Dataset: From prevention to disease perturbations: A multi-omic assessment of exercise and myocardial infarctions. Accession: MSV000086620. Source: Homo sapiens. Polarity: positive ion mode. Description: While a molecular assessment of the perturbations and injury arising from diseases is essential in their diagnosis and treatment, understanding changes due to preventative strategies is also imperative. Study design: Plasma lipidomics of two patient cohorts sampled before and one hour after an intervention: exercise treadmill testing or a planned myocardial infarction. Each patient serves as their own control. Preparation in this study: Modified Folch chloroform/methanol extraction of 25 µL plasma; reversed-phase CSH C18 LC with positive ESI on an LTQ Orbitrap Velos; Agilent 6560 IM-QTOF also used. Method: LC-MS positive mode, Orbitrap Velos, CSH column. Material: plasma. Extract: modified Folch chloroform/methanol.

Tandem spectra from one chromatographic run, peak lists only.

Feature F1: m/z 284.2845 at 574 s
164.211	3
185.233	3
192.228	2
199.239	3
213.214	3
227.265	3
248.296	64
266.298	100
267.004	4

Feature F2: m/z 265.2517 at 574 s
71.050	2
83.095	6
85.103	3
95.117	13
97.093	13
109.083	10
111.101	10
121.134	5
123.089	8
125.091	5
135.114	9
137.126	8
139.125	4
149.150	10
151.140	9
155.134	2
163.161	7
165.154	6
167.211	2
177.150	7
247.249	100
248.247	17

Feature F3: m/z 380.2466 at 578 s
98.975	7
320.226	61
338.236	14
380.247	100

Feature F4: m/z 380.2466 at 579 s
294.284	2
320.195	100
321.125	8
323.293	5
324.255	4
338.217	11
350.391	4
362.314	19
363.365	5

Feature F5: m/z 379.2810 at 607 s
114.098	7
191.212	13
219.243	9
220.174	6
221.245	7
239.159	12
261.242	9
267.292	11
268.101	6
269.274	16
281.963	8
287.298	36
294.147	7
296.973	15
319.017	30
333.242	5
334.851	7
343.191	25
347.172	8
361.239	100
362.302	16
370.879	14

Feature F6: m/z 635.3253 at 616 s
219.134	4
241.188	10
271.155	6
335.150	2
467.091	5
523.167	26
579.239	100
618.467	3

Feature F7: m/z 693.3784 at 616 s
92.110	7
94.858	7
100.068	6
128.953	10
156.131	7
164.874	7
164.920	24
204.260	8
309.906	7
318.107	8
336.135	7
342.947	9
353.721	7
380.139	8
400.484	8
451.690	8
454.135	7
491.167	8
573.448	13
620.944	7
674.374	12
693.386	100

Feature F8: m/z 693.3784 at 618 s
504.279	18
524.912	11
548.386	12
573.460	42
577.271	11
593.305	31
595.513	24
608.204	76
609.009	32
611.174	42
619.329	12
633.160	76
634.472	37
635.354	57
636.575	19
649.390	23
650.058	12
656.867	15
657.693	13
674.429	52
675.455	100
676.520	51

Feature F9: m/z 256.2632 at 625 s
85.105	5
102.058	18
124.025	11
130.174	14
137.123	11
139.118	4
140.058	7
172.188	6
184.185	6
196.131	14
196.990	12
198.135	4
199.076	19
210.247	16
214.102	8
214.906	13
220.077	17
221.112	8
223.257	5
228.130	7
238.287	100
239.180	37

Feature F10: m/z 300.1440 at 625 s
168.034	6
171.180	11
174.178	5
193.089	8
201.107	6
207.155	14
228.133	6
238.204	6
239.182	12
240.121	26
241.198	11
242.179	26
243.092	10
253.765	16
257.030	12
258.913	8
263.243	8
264.181	12
272.195	10
272.916	7
282.077	100
283.175	68

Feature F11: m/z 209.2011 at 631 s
135.099	3
139.184	16
149.033	100
152.170	5
153.135	5
167.017	41
182.208	16
191.041	97

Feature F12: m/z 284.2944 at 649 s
114.148	2
138.166	2
143.153	2
150.198	2
164.170	4
171.189	3
192.147	2
199.159	3
200.128	2
212.201	2
213.209	2
227.248	2
247.203	6
248.245	50
249.237	20
265.281	4
266.228	100
267.220	40

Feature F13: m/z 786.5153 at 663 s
117.142	13
121.839	12
184.073	100
194.919	12
226.997	11
312.991	12
327.271	13
329.239	25
349.775	13
350.170	17
467.136	13
554.854	12
645.982	12
667.787	12

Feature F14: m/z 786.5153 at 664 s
184.117	8
219.177	6
350.232	39
433.533	7
567.616	8
568.345	100
620.531	5
624.598	5
629.799	5
701.342	31
702.253	5
704.602	10
705.653	6
726.401	11
727.356	5
728.287	15
730.505	6
743.185	5
750.343	9
768.542	9
769.627	11
786.518	96

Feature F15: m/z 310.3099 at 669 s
114.130	7
142.117	9
149.090	5
163.203	4
165.214	6
170.146	19
177.119	5
178.115	4
184.144	9
198.199	11
212.231	13
226.280	9
240.296	16
247.281	9
254.298	10
265.334	4
268.326	7
275.263	46
277.171	5
278.327	8
292.167	11
293.270	100

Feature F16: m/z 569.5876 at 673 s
284.258	54
285.247	100
286.285	49
551.305	6

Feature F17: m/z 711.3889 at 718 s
128.953	9
188.972	5
447.171	13
625.417	73
626.419	100
653.336	17
653.945	5

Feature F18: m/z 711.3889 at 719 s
612.569	2
613.690	5
624.344	2
625.483	31
626.465	30
629.276	3
635.288	2
643.463	3
650.771	3
651.534	4
653.325	100
667.568	3
675.232	3
684.353	3
692.895	3
693.769	7
694.543	5

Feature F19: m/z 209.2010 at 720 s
100.119	4
139.154	15
148.987	100
163.072	3
166.181	3
167.029	47
190.017	3
191.054	99

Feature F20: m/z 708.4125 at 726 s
274.030	2
345.259	3
443.359	3
572.928	3
621.322	71
622.320	100
623.404	13
648.546	8
650.102	2
670.036	6
678.432	2
689.668	6
690.755	9
691.519	13

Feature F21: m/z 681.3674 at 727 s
183.185	4
262.311	11
263.250	4
337.087	4
423.422	4
453.293	4
475.000	4
488.521	3
500.499	45
501.405	5
518.698	8
524.583	15
541.362	4
557.619	8
598.758	5
621.352	51
622.384	100
623.451	7
625.406	16
639.446	14
663.502	20
671.498	7

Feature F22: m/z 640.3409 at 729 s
388.193	2
433.102	5
434.149	7
583.267	3
584.248	16
621.937	3
622.830	7
623.465	100

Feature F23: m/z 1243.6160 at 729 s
566.200	2
621.239	66
622.330	100
623.301	47
1191.731	2

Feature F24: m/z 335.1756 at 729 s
193.133	2
205.069	4
213.162	9
215.134	8
223.013	23
243.143	42
249.072	3
271.186	40
277.107	10
279.092	100
279.734	3
281.117	8
295.135	2
305.214	3

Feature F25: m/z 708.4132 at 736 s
371.192	8
549.458	8
566.912	10
611.595	9
617.125	11
621.396	29
622.406	67
623.433	100
625.565	44
626.391	18
648.356	20
649.366	19
650.406	11
663.550	27
664.246	8
669.730	13
676.353	8
688.337	9
689.736	16
690.565	24
691.406	41
698.780	9

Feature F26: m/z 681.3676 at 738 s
262.189	73
263.263	18
500.506	100
501.445	39
502.505	9
518.602	31
519.495	15
596.435	21
599.144	14
607.353	14
618.552	27
620.796	11
621.454	28
622.405	58
623.388	50
636.915	11
645.138	11
651.205	11
662.655	11
663.447	22
664.414	11
673.053	11

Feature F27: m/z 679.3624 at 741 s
177.143	2
291.336	2
515.076	3
543.400	4
561.159	4
562.784	3
594.177	15
594.988	7
597.751	2
604.523	5
606.314	4
616.189	2
619.293	37
621.225	28
623.236	3
641.619	3
643.234	5
648.930	3
661.369	56
662.397	100
667.684	4
670.856	3

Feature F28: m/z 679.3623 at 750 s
368.184	4
421.420	8
426.994	3
536.616	3
580.992	3
592.714	3
594.026	14
594.792	6
597.146	11
603.637	4
605.399	4
618.516	4
619.428	19
620.843	17
621.514	22
623.460	3
635.183	7
641.410	5
643.585	6
652.885	4
661.366	61
662.480	100

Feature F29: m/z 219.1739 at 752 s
57.047	24
58.054	2
83.068	3
121.096	7
135.157	14
137.154	5
144.947	3
158.064	3
159.146	23
160.142	6
163.064	100
173.155	2
177.191	14
177.989	5
196.025	5
201.155	23
203.249	10
216.266	3

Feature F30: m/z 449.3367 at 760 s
128.893	6
141.132	11
221.145	8
282.307	8
289.056	7
290.112	21
291.205	17
293.208	9
307.236	11
363.969	14
364.900	16
366.877	15
389.215	18
390.914	27
403.299	7
404.278	9
405.288	9
413.323	8
422.004	13
431.372	71
432.487	17
449.340	100

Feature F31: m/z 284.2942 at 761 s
109.077	2
121.103	2
124.168	3
128.091	3
151.167	3
152.143	2
156.187	2
163.179	2
164.167	4
165.125	4
199.172	5
200.155	3
213.224	3
214.108	2
226.139	3
242.268	2
248.261	51
249.307	22
266.250	100
267.294	47

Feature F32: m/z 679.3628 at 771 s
367.125	3
437.117	3
505.400	3
513.334	3
536.512	6
543.302	3
549.388	4
594.203	12
594.927	4
597.891	4
599.389	2
603.457	3
617.576	3
618.522	4
619.363	20
620.958	19
621.671	11
643.295	8
652.893	3
661.432	100
662.520	69
663.632	2

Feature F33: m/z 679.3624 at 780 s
531.117	3
536.479	3
538.823	2
555.538	2
561.101	3
563.236	2
593.958	15
594.836	5
597.304	7
607.594	3
617.470	3
619.186	15
620.373	7
621.393	17
623.813	3
629.438	3
643.303	6
661.468	100
662.514	68

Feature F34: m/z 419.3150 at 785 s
71.078	11
113.116	6
127.093	91
141.069	7
149.023	8
167.073	3
261.122	8
275.092	100
279.224	3
289.130	6
293.143	38
307.139	2

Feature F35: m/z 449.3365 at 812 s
142.150	16
235.153	9
243.080	13
264.189	6
281.292	9
284.909	7
290.250	17
291.199	20
309.338	6
363.890	21
364.941	32
368.161	9
377.322	7
389.112	14
391.071	27
392.332	13
393.248	10
413.328	24
431.399	100
432.321	10
433.154	7
440.419	15

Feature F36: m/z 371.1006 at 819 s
128.953	2
149.045	5
266.999	94
268.978	4
281.051	13
285.009	95
299.062	5
339.039	4
355.070	100

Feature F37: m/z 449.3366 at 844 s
143.181	6
148.959	5
289.314	6
290.233	16
291.253	12
309.227	9
364.015	6
364.883	9
377.461	5
389.089	14
390.098	15
391.038	21
393.151	8
405.083	15
406.801	7
413.210	13
417.321	5
431.236	74
432.212	7
433.235	9
440.365	5
449.343	100

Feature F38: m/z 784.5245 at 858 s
184.094	25
346.367	13
347.110	12
437.298	15
564.316	12
565.343	41
566.207	27
654.474	13
668.239	21
685.119	13
699.293	48
724.466	100
725.534	24
726.421	55
728.613	35
740.153	13
741.799	23
748.331	13
766.619	31
767.556	50
769.760	16
784.533	95

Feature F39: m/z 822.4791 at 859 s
184.068	2
300.202	4
386.251	13
518.375	9
548.337	3
603.328	3
604.359	100
736.941	2
762.579	5
763.650	4
766.500	28
804.736	4
805.675	4

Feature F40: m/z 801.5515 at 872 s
184.073	100
185.078	12
199.226	5
201.768	6
219.171	7
242.923	5
253.066	5
317.205	6
328.383	5
411.016	5
500.444	16
517.207	8
523.121	5
624.436	14
657.488	5

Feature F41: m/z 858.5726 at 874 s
149.144	3
170.831	3
184.073	5
235.955	3
236.031	7
283.019	100
284.022	16
576.505	21
623.446	3
623.512	3
645.490	5
663.734	3
724.662	3
732.585	3
735.847	3
851.333	3

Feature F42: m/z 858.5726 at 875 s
236.016	10
282.967	100
283.979	15
576.521	51
597.578	25
598.583	76
665.705	8
683.708	8
715.607	14
742.670	15
743.659	29
773.313	27
773.944	11
776.230	7
798.687	26
799.533	8
800.585	20
814.601	10
822.012	11
822.934	9
839.997	12
840.737	30

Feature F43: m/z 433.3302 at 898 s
85.102	38
127.110	54
141.117	71
149.020	33
275.095	100
289.058	93
293.107	20
307.161	17
320.928	7
322.940	5
415.444	4
416.329	7

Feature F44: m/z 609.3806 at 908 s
184.054	98
185.093	10
283.296	5
327.277	6
355.138	15
367.422	5
400.245	5
464.803	5
470.531	6
475.173	5
491.586	7
523.793	26
524.930	21
526.903	19
549.385	29
551.192	43
553.352	9
565.002	15
573.257	9
590.483	59
591.498	100
592.523	38

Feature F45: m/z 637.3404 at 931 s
225.068	1
243.019	1
255.079	2
281.130	5
293.130	1
297.125	1
311.141	11
312.144	1
315.136	1
319.050	1
337.193	6
353.188	2
355.204	1
367.204	17
368.207	2
375.113	6
385.214	4
417.160	1
431.175	41
432.179	5
449.132	3
637.344	100

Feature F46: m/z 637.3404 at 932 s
281.258	3
311.171	5
319.078	2
337.240	4
353.230	5
367.256	12
375.119	42
385.253	5
417.176	4
431.173	100
431.871	3
449.127	3
581.273	5

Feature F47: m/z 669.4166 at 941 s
309.226	7
310.063	5
352.188	5
469.269	6
476.250	5
537.262	6
541.360	6
553.040	5
567.398	9
570.296	5
581.385	6
583.026	5
584.290	7
587.640	5
596.908	10
606.318	6
610.844	23
611.452	100
613.281	7
632.312	9
633.475	17
651.479	61

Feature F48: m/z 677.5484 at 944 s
125.000	2
184.073	100
185.077	27
186.078	11

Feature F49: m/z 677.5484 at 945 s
184.038	100
185.030	20
186.045	3
658.558	10
659.573	3

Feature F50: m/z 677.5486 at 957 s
184.073	100
185.077	30
186.078	15

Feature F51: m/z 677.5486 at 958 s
184.025	100
185.006	32
186.018	14
659.450	17

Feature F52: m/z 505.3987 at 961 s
174.157	8
281.137	7
329.252	19
331.868	7
336.294	5
353.345	6
364.940	6
385.189	14
393.189	8
419.705	12
420.853	22
422.265	6
423.191	10
444.973	14
446.950	22
460.941	8
469.252	13
486.542	8
487.378	56
488.415	6
496.908	100
497.905	6

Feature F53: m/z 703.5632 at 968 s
184.100	100
184.973	20
185.987	3
684.521	12
685.547	4

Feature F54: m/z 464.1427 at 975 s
109.100	2
139.040	2
147.065	6
149.045	16
151.041	5
225.044	4
229.945	2
236.237	5
280.106	3
316.871	2
324.972	4
341.018	16
342.017	16
343.015	100
359.030	9
360.028	6
361.026	45
431.085	22

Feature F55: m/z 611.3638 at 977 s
443.178	16
444.181	5
499.240	100
500.243	36
555.303	24
556.305	11

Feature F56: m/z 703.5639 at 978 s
184.001	100
185.017	21
186.016	4
684.490	13
685.534	6

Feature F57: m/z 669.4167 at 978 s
545.525	3
611.317	100
612.346	23
651.511	3
652.469	2
667.866	2

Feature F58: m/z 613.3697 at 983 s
444.180	8
445.183	8
499.240	5
500.243	42
501.245	100
556.304	5
557.308	26

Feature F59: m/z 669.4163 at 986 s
305.234	5
341.900	3
424.395	4
441.373	5
545.464	4
558.120	3
579.335	2
593.535	3
608.338	3
609.373	8
610.860	10
611.501	100
625.308	3
633.299	4
651.025	8
651.798	7
652.544	3

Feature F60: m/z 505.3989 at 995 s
111.137	3
249.271	6
253.219	4
293.206	3
297.235	3
309.385	3
355.962	4
386.424	3
411.346	5
445.421	15
446.052	6
447.400	5
449.536	3
469.336	7
473.675	4
483.882	3
486.844	4
487.504	29
488.366	4
491.432	5
496.948	100
499.831	5

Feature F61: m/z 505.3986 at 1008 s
174.180	6
249.190	10
267.159	5
281.127	5
299.204	6
309.269	6
360.286	5
363.985	20
375.418	5
378.167	7
384.788	6
392.941	9
432.246	5
433.392	34
445.340	15
447.260	10
449.217	7
469.482	10
487.197	36
488.277	31
496.812	100
497.428	25

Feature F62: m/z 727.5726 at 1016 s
184.067	100
668.506	12
709.617	14

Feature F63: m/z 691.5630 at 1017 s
184.073	100
185.077	26
186.078	10
